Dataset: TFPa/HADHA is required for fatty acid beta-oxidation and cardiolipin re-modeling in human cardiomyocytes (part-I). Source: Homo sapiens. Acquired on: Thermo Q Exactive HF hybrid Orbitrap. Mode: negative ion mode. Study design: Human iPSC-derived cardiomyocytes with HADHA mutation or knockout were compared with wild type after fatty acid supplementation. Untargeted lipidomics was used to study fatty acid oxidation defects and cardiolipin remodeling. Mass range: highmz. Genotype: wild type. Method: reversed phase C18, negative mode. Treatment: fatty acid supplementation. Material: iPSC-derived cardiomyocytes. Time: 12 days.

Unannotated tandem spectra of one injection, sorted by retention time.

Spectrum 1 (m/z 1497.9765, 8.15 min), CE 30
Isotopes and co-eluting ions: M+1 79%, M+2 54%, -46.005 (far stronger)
76.906 102
78.958 189
152.995 222
279.232 999
303.234 138
304.253 551
305.248 124
415.228 138
616.958 105
637.839 115

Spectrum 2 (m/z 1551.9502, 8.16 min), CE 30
119.129 126
247.842 162
279.234 999
280.236 193
304.236 516
389.718 151
562.299 145
711.024 164
965.440 141
1509.197 141

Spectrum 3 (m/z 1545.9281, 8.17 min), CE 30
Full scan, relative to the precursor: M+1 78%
134.277 184
224.373 185
237.672 182
244.932 195
279.233 261
288.919 302
304.245 999
305.230 165
344.948 305
787.300 228

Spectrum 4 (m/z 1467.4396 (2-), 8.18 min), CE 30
217.663 92
279.233 999
304.238 478
397.269 105
710.977 132
760.820 100
1244.044 114
1949.425 110
2023.831 108
2124.359 111

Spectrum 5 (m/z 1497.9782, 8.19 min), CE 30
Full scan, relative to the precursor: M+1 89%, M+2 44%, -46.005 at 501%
78.958 455
152.995 841
153.008 112
279.232 999
304.227 230
305.247 205
415.226 118
711.017 123
1127.353 106
1242.405 126

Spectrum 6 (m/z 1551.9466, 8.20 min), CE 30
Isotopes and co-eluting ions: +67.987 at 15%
85.115 112
113.657 114
152.995 195
178.171 106
184.247 103
248.569 111
279.234 999
304.232 477
421.048 103
711.021 157

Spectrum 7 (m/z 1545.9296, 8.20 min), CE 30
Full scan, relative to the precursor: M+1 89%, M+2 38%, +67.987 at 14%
202.514 248
279.232 215
304.247 999
344.947 424
353.977 217
436.995 303
446.610 207
699.237 264
710.957 300
929.432 300

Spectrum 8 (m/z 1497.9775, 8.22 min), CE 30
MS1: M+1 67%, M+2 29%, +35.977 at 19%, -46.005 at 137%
78.958 299
152.995 285
279.233 999
280.236 222
304.242 389
305.249 264
323.884 80
650.351 83
712.320 83
1058.503 81

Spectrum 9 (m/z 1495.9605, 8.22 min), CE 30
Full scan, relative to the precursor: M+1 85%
152.995 232
279.233 999
304.238 224
304.274 61
305.249 253
323.325 57
711.007 79
1152.929 53
1286.449 64

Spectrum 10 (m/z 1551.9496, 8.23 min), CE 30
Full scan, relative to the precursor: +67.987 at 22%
78.957 198
139.836 193
175.840 237
177.968 222
279.233 999
304.239 980
338.806 216

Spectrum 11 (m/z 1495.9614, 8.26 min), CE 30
78.958 83
152.995 216
279.233 999
304.262 62
305.250 238
415.226 112
853.441 85
879.455 63
1495.947 160

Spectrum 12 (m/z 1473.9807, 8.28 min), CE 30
78.958 273
152.995 361
279.233 999
305.249 199
415.225 185
433.238 76
695.467 156
721.484 131
1473.986 92

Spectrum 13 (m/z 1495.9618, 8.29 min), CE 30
78.958 92
152.995 276
279.233 999
304.235 46
305.248 184
415.226 109
879.457 40
1495.951 136

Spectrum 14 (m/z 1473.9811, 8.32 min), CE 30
78.958 291
96.968 45
152.995 357
279.233 999
305.249 203
415.227 145
433.240 58
695.465 76
721.480 86
1473.970 57

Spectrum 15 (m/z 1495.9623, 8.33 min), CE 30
78.958 68
115.929 55
152.995 258
279.233 999
304.251 300
305.248 117
760.826 54
853.437 82
999.886 61
1495.950 84

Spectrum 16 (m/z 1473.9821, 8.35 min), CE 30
78.958 303
152.995 381
279.233 999
304.228 42
304.265 71
305.249 120
415.226 102
695.464 96

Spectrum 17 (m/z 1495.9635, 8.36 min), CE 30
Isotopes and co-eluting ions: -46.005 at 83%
78.958 127
152.995 203
279.233 999
281.247 127
304.262 203
314.713 120
415.224 154
710.934 109
854.482 102
1170.954 101

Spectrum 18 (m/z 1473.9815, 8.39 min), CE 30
78.958 335
152.995 433
279.233 999
281.248 209
303.233 100
415.227 164
433.236 56
697.483 118
719.464 95
1473.998 78

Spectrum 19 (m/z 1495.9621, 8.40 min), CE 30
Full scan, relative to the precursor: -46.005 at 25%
78.958 72
152.995 272
279.233 999
279.266 78
281.249 308
303.233 69
304.251 204
415.224 60
710.958 48
1495.953 176

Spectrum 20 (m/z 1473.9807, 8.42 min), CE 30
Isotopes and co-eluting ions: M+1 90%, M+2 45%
78.958 326
152.995 431
279.233 999
281.249 271
303.233 122
415.225 191
433.236 61
697.480 113
719.469 106
1473.988 68

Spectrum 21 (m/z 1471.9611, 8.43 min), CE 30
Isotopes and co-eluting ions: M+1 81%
78.958 68
104.887 59
140.964 69
142.013 63
152.995 268
279.233 999
281.248 191
304.229 102
710.972 87
1471.950 113

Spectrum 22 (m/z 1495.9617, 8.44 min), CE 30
78.958 108
152.995 344
279.233 999
281.248 326
304.232 264
380.148 68
416.113 60
490.065 78
807.550 69
1495.950 239

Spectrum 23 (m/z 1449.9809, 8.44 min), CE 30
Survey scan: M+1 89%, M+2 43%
78.958 280
152.995 352
279.233 999
281.248 198
415.225 147
433.236 48
695.466 103
697.483 108
1449.979 85

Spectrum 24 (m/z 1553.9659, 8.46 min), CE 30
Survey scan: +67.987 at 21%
82.020 119
132.926 112
152.995 146
191.240 110
279.233 999
304.248 551
521.068 129
710.915 147
1280.962 134

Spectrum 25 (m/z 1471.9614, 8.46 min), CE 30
78.958 85
152.995 226
254.943 41
279.233 999
281.248 227
415.226 97
853.442 50
855.453 50
1471.965 141

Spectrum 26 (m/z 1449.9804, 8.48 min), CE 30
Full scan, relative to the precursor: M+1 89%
78.958 260
152.995 360
279.233 999
281.249 214
415.226 195
433.237 77
695.467 145
697.483 162
1449.984 120

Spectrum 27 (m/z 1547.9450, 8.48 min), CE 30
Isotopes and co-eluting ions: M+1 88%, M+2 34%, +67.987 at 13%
82.416 196
279.233 361
304.256 999
344.947 290
436.983 245
545.112 189
741.719 209
992.955 224

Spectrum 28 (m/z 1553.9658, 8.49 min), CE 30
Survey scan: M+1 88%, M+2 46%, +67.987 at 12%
128.208 196
229.684 181
263.413 202
268.237 193
279.233 999
281.249 287
304.254 997
344.378 202
712.389 270

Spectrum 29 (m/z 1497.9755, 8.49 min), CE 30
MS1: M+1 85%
128.904 77
152.995 353
239.245 79
254.944 98
279.233 999
304.260 317
307.266 280
405.784 89
547.898 77
1280.134 93

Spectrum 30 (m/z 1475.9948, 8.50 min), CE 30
78.958 269
152.995 377
279.233 999
307.264 180
415.226 103
433.236 49
695.467 49
723.499 56

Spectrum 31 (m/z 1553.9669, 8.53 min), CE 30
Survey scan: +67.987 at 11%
81.882 162
140.710 173
222.936 186
279.233 999
281.248 231
304.240 831
418.983 197
710.954 316
1170.791 207
1430.877 223

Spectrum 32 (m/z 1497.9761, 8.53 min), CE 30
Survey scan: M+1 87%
78.958 130
152.995 212
279.233 999
304.240 117
307.264 220
415.226 87
1497.964 148

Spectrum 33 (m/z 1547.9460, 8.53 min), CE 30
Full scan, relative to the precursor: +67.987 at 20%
73.122 205
115.527 198
167.200 182
208.197 216
294.324 188
304.241 999
312.259 196
436.995 215
711.026 254
1133.732 245

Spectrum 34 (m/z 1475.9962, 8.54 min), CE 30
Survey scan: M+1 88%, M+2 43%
78.958 251
152.995 363
279.233 999
307.264 175
415.226 157
433.236 62
695.466 85
723.497 84
1475.995 50

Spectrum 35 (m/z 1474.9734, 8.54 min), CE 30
78.958 159
152.995 454
279.232 999
280.236 402
281.246 116
304.230 245
304.270 120
427.706 85
457.815 103
1474.956 107

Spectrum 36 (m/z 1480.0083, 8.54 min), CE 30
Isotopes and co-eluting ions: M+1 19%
78.958 422
152.995 679
279.233 999
280.236 852
281.242 184
304.232 166
304.262 154
416.231 166
711.030 157
1480.009 143

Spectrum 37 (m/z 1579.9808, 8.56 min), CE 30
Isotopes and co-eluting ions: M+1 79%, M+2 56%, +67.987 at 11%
83.427 214
114.386 229
125.482 200
128.531 253
152.995 275
279.235 999
304.259 747
435.441 218
441.344 238
520.415 230

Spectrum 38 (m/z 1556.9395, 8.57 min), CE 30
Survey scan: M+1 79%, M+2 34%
75.754 189
110.048 207
140.461 196
194.986 193
203.826 190
279.233 799
304.248 999
430.681 210
945.497 209
1554.578 239

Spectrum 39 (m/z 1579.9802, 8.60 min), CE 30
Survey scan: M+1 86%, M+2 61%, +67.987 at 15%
99.041 248
152.996 249
279.232 999
304.233 939
304.269 307
555.623 273
713.142 531
807.159 288
816.236 319
1184.315 283

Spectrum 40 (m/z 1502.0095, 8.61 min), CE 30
78.958 328
152.995 462
279.233 999
304.258 145
304.685 47
305.248 278
307.265 183
415.227 69
710.981 58
721.481 52

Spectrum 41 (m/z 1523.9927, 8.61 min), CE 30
117.187 154
234.576 155
279.233 999
304.246 766
305.251 157
307.265 186
433.938 168
536.661 164
710.922 190
1054.644 156

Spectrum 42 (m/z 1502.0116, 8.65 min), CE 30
78.958 414
152.995 573
279.233 999
304.240 152
305.250 200
307.265 198
415.225 128
433.239 56
721.484 57

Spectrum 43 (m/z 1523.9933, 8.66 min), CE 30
121.144 108
123.749 119
152.994 186
279.234 999
304.228 233
304.267 243
307.265 146
588.906 113
710.926 136
721.683 114

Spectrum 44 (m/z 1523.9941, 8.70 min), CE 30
88.652 83
89.089 81
120.270 76
152.994 142
159.505 87
279.232 999
281.249 93
304.231 164
386.950 83
710.985 131

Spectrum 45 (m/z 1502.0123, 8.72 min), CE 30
78.958 339
126.950 85
152.995 414
231.609 96
279.233 999
280.236 386
281.246 99
304.252 337
681.036 86
681.172 96

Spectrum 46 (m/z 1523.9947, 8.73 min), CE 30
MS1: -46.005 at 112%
109.251 76
129.708 83
152.995 183
262.868 77
279.234 999
304.222 155
304.259 267
329.642 87

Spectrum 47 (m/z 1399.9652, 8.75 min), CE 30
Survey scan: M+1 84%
78.958 665
152.995 767
253.218 628
255.233 823
279.234 999
281.249 789
304.229 682
304.271 335
542.494 185
1399.951 306

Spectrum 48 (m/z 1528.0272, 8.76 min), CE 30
78.958 308
152.995 633
161.298 196
228.539 203
279.233 999
304.236 535
376.616 186
485.995 210
710.973 252
1277.329 198

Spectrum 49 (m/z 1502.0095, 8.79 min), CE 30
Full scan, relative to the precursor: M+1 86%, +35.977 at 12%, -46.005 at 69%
78.958 296
150.658 71
152.995 541
279.234 999
281.246 184
304.253 331
307.264 109
426.016 62
1081.591 67
1321.201 71

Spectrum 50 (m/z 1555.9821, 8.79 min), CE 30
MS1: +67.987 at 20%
137.574 270
152.994 246
162.998 278
279.232 999
281.248 488
304.230 500
304.267 437
711.027 534
939.947 266
1473.893 297

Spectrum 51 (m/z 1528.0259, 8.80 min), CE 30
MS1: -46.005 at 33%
120.991 266
134.478 286
152.995 352
155.300 262
279.231 872
304.237 999
395.386 289
542.268 290
711.025 329
867.683 274

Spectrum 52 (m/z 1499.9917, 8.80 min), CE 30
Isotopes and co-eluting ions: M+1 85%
78.958 86
152.995 282
279.233 999
281.247 212
304.246 305
307.264 216
458.476 55
1198.795 59
1215.121 65
1500.000 116

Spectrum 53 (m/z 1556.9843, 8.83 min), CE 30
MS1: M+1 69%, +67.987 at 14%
152.995 436
279.233 376
281.249 453
304.259 999
427.151 270
476.053 319
543.449 353
711.005 436
732.651 370
1414.590 320

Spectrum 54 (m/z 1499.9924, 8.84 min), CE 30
78.958 89
152.995 256
254.945 82
279.233 999
281.249 261
304.262 81
307.265 248
415.226 122
855.456 69
1499.984 174

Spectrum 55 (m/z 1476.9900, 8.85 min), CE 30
152.995 294
279.233 999
280.236 657
281.246 242
282.250 246
301.087 189
304.244 785
418.424 174
710.916 197
862.222 188

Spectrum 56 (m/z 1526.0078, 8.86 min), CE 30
134.290 117
152.995 201
166.648 114
279.231 999
290.816 121
304.229 271
304.267 225
710.973 140
998.789 139
1176.388 143

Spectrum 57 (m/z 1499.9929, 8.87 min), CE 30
78.958 102
152.995 263
279.233 999
281.250 252
304.225 41
307.264 228
415.227 75
855.455 69
881.485 63
1499.984 147

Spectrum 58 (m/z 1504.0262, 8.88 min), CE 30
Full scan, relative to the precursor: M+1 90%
78.958 315
152.995 410
279.233 999
304.246 93
307.264 528
415.225 156
433.237 44
723.503 179

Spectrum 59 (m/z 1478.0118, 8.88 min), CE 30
78.958 323
152.995 455
279.233 999
281.249 272
307.264 204
415.225 193
433.236 80
697.483 132
723.501 104
1478.003 118

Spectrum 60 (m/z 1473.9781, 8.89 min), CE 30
78.958 123
152.995 283
165.003 67
271.263 60
279.233 999
281.249 757
304.254 340
443.214 63
855.452 105
1473.970 144

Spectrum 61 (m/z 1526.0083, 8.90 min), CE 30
121.745 108
152.995 368
279.233 999
304.257 328
307.265 711
710.960 119
881.472 140
950.149 107
1081.339 111
1253.131 104

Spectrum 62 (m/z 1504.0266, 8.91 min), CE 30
78.958 363
152.995 455
279.233 999
304.253 88
307.264 441
415.225 134
433.237 72
723.500 182

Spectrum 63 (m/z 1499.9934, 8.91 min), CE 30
78.958 63
152.995 317
279.233 999
281.250 320
304.252 145
307.264 191
415.225 133
1499.973 166

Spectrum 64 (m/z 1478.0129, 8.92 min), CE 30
78.958 352
152.995 482
279.233 999
281.249 310
307.264 202
415.227 198
433.234 64
697.480 101
723.501 95
1478.010 113

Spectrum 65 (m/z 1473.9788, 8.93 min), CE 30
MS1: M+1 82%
82.955 215
152.995 264
279.233 999
281.250 269
304.249 882
663.492 223
710.992 277
716.576 212
719.772 209
857.767 219

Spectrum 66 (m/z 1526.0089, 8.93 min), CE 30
85.438 101
107.548 113
127.524 117
152.995 189
279.234 999
304.230 299
307.265 539
321.457 108
415.224 104
711.003 121

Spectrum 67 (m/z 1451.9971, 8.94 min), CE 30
78.958 410
109.998 71
152.995 488
203.169 68
279.233 999
281.249 584
304.260 291
415.225 121
697.477 144
1080.372 75

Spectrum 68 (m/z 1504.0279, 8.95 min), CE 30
78.958 321
152.995 446
279.233 999
279.265 57
281.250 125
304.248 215
307.264 367
415.227 193
433.238 54
723.492 226

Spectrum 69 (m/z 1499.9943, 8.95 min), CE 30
152.995 153
279.232 999
281.249 177
304.230 299
304.269 177
307.264 111
712.463 129
954.837 121
1118.102 132
1499.973 169

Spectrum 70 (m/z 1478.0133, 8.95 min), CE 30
78.958 399
152.995 512
279.233 999
281.249 469
304.254 125
305.249 97
307.265 147
415.227 122
697.482 124
723.500 97

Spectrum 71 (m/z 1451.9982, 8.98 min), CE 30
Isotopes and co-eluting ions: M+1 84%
78.958 585
93.893 119
152.995 739
271.808 151
279.232 999
281.249 973
304.245 733
1452.004 202

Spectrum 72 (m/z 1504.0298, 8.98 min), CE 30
78.958 306
152.995 557
279.233 999
281.249 120
304.228 138
304.267 114
307.264 321
415.229 108
712.458 97
723.503 78

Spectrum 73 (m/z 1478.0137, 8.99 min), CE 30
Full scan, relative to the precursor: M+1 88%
78.958 427
152.995 579
178.974 66
279.233 999
281.250 488
304.233 283
305.250 75
340.112 60
561.891 66
710.937 84

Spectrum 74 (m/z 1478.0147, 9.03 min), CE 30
78.958 385
106.906 82
152.995 474
279.233 999
281.249 394
304.245 400
518.051 79
697.492 118
710.998 90
727.596 97

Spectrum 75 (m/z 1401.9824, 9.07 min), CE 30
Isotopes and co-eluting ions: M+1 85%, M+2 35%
78.958 375
152.995 553
229.915 84
255.233 999
279.234 188
281.250 348
304.237 306
391.228 113
971.289 103
1401.975 173

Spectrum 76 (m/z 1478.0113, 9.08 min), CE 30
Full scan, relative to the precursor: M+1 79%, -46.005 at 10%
80.896 159
152.995 811
279.234 999
281.249 838
304.233 671
304.268 179
451.540 205
451.726 190
842.694 177
1351.096 190

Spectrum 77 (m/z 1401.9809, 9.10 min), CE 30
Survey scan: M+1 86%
78.958 343
152.994 507
253.217 95
255.233 999
279.233 353
281.249 416
304.248 292
391.225 127
671.470 81
1401.980 94

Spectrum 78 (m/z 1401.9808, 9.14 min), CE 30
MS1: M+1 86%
78.958 413
152.995 467
255.233 999
279.232 176
281.249 376
304.257 414
712.460 168

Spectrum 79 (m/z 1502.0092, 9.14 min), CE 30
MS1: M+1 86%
70.103 186
76.941 201
109.260 202
114.038 206
152.995 451
279.233 999
281.249 806
304.241 908
449.424 238
710.991 295

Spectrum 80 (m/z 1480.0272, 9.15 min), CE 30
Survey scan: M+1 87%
78.958 515
152.995 750
279.233 999
281.249 971
304.249 240
307.265 277
309.280 152
415.227 92
697.482 79
1480.014 167

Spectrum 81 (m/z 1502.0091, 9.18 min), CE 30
78.958 149
125.159 85
139.367 106
152.995 474
209.108 83
279.233 999
281.248 855
304.253 491
307.265 338
1161.375 99

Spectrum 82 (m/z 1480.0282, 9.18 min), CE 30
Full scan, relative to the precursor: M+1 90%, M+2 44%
78.958 487
152.995 674
279.233 999
281.249 787
304.261 115
307.266 261
309.282 130
415.225 164
697.478 110
723.493 62

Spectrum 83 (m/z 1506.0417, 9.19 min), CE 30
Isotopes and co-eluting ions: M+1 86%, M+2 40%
78.958 292
82.329 150
152.995 794
279.233 999
281.247 201
304.230 395
307.265 680
309.283 150
711.057 241
725.513 189

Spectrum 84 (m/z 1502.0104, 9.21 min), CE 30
86.129 140
100.756 172
152.995 238
279.233 999
281.249 722
304.243 647
307.266 143
415.574 142
730.121 153
1451.959 143

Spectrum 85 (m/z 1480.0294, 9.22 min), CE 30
78.958 578
96.969 55
152.995 772
279.233 999
281.248 768
304.233 189
307.264 246
309.279 191
415.224 183
1480.011 85

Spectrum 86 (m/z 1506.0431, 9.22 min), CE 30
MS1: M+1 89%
78.958 688
145.304 165
152.995 867
279.233 999
281.249 244
304.249 764
307.263 281
308.268 200
425.123 155
831.591 170

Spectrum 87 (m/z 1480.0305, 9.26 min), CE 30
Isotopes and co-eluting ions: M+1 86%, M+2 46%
78.958 464
112.874 106
152.996 570
279.234 999
281.249 649
304.230 373
304.267 236
307.264 182
699.498 118
711.035 131

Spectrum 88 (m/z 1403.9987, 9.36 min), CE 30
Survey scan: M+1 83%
78.958 301
119.939 72
152.995 282
255.233 999
281.249 456
304.237 362
304.273 107
319.320 77
391.223 147
673.476 519

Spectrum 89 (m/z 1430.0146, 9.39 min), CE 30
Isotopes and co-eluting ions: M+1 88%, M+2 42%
78.958 448
98.975 117
152.995 558
255.234 999
281.249 801
304.242 565
307.264 167
391.225 120
494.207 108
699.500 230

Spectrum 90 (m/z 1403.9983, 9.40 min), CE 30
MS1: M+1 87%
78.958 341
96.968 71
152.995 410
255.233 999
281.248 419
304.236 244
305.708 65
391.226 112
633.679 65
673.484 309

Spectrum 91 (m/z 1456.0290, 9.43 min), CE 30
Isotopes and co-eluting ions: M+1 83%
78.958 177
152.996 440
255.233 370
281.249 999
304.260 236
699.500 134
712.217 111
1109.103 115
1113.366 100
1359.856 106

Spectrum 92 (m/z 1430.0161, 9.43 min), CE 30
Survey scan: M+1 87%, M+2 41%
78.958 410
152.995 677
255.233 999
281.248 646
283.263 72
304.244 312
307.265 230
391.227 113
673.480 102
699.492 74

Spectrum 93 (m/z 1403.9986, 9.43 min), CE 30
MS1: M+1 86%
78.958 325
152.995 372
255.233 999
281.250 399
304.236 260
304.270 73
391.222 113
671.169 73
711.777 103

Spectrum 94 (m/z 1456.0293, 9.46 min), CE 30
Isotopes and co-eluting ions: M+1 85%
78.958 379
152.995 478
255.235 412
279.236 141
281.248 999
304.237 460
307.267 129
471.267 96
983.911 104
1456.030 160

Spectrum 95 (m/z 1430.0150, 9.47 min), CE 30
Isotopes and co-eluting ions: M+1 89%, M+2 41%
78.958 373
152.995 570
255.232 999
281.249 520
304.251 344
307.261 96
409.241 75
963.640 78
1086.995 75
1430.013 110

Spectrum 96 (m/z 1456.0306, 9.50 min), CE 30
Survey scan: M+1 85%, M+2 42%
78.958 537
152.995 653
215.027 94
255.234 605
281.248 999
283.264 196
304.251 504
307.264 155
699.502 219
1232.684 131

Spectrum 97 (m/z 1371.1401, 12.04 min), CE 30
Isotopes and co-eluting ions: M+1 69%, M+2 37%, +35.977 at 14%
111.006 149
131.089 190
180.100 140
247.094 148
304.249 797
514.526 144
745.090 163
979.181 180
1239.038 999
1287.143 172

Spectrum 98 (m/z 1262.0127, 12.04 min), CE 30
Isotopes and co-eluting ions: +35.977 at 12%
218.055 259
233.083 999
248.105 794
304.233 189
304.266 116
419.976 107
749.195 98
893.686 252
933.182 105
1262.027 728

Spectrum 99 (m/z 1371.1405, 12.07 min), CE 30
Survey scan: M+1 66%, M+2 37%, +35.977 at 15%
304.229 237
304.267 218
691.653 115
805.590 112
913.540 130
1239.037 999

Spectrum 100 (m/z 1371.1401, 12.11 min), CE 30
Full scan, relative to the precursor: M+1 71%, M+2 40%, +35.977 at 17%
131.089 348
133.871 94
304.224 175
304.264 296
711.493 120
750.562 89
946.200 101
984.734 144
1239.033 999

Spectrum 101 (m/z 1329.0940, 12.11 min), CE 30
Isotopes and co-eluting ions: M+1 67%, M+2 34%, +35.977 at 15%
211.217 234
304.236 999
304.273 283
701.579 222
711.055 239
711.193 294
743.180 220
758.570 226
984.736 233
1239.034 443

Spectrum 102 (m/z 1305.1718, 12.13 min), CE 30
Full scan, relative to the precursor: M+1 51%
99.004 227
127.843 229
304.233 999
711.173 401

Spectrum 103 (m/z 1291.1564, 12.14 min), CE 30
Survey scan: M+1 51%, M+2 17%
157.809 306
299.928 354
304.258 999
324.952 312
437.505 318
649.835 325
705.391 289
711.214 392

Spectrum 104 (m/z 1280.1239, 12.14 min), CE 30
304.253 999
605.775 228
711.165 313
1076.762 246
1099.101 237

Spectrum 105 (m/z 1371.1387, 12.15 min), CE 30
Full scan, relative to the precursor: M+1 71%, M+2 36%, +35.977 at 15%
131.089 157
298.872 86
304.223 102
304.259 227
546.266 85
757.204 81
790.695 87
983.741 85
984.740 289
1239.048 999

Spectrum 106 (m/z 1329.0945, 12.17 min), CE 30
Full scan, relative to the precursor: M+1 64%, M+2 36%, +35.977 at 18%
82.936 106
187.953 125
304.231 283
804.729 132
943.925 140
1045.721 129
1052.411 131
1239.029 999

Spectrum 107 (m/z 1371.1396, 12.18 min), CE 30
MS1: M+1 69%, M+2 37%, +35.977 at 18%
94.892 69
131.089 107
304.223 188
304.263 166
644.680 74
802.650 82
984.738 140
1238.027 72
1239.034 999
1350.931 90

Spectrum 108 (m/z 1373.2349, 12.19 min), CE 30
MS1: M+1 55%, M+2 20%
90.896 266
130.010 281
304.227 483
304.262 554
325.777 258
372.044 274
1241.036 999

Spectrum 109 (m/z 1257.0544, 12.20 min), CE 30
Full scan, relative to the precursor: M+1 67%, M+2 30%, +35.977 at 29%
152.848 121
304.240 644
480.237 137
711.140 152
834.389 141
879.272 138
984.744 147
1239.036 999

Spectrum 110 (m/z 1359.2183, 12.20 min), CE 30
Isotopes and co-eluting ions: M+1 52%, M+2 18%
103.067 251
271.754 247
304.233 999
534.355 253
580.097 267
1020.174 271

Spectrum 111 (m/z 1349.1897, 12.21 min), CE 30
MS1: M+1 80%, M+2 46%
75.216 190
77.585 192
100.679 229
139.803 202
239.564 222
304.247 999
711.141 291
1163.902 246

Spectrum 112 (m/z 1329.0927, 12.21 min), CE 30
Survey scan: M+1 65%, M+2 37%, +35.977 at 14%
118.852 105
122.917 99
168.211 101
184.214 110
304.230 227
626.599 112
674.577 107
756.152 120
984.743 118
1239.047 999

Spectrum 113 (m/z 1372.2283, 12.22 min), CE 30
81.043 116
131.089 200
150.869 128
210.890 140
304.241 696
984.735 154
985.744 197
1145.944 161
1240.044 999

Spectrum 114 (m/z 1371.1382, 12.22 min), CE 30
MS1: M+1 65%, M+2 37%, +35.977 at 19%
131.089 130
304.235 533
353.262 105
364.277 115
624.097 106
711.134 154
984.747 229
1125.426 106
1239.050 999
1305.760 110

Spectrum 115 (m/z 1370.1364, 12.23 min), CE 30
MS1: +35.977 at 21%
73.890 67
131.088 141
187.224 75
304.235 258
440.659 81
983.739 177
1024.097 94
1238.036 999

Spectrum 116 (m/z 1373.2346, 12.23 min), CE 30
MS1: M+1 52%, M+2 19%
80.010 509
115.921 520
153.153 611
304.230 749
304.265 999
673.898 589
700.145 721
711.095 761
891.258 622
1241.035 806

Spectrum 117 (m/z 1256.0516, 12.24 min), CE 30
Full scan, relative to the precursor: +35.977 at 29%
146.871 75
172.875 87
304.245 380
711.053 130
983.736 117
1238.042 999

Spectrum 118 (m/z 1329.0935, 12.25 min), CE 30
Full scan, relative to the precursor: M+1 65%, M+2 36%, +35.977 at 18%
304.239 608
423.371 164
690.857 136
984.741 261
1182.210 152
1239.042 999
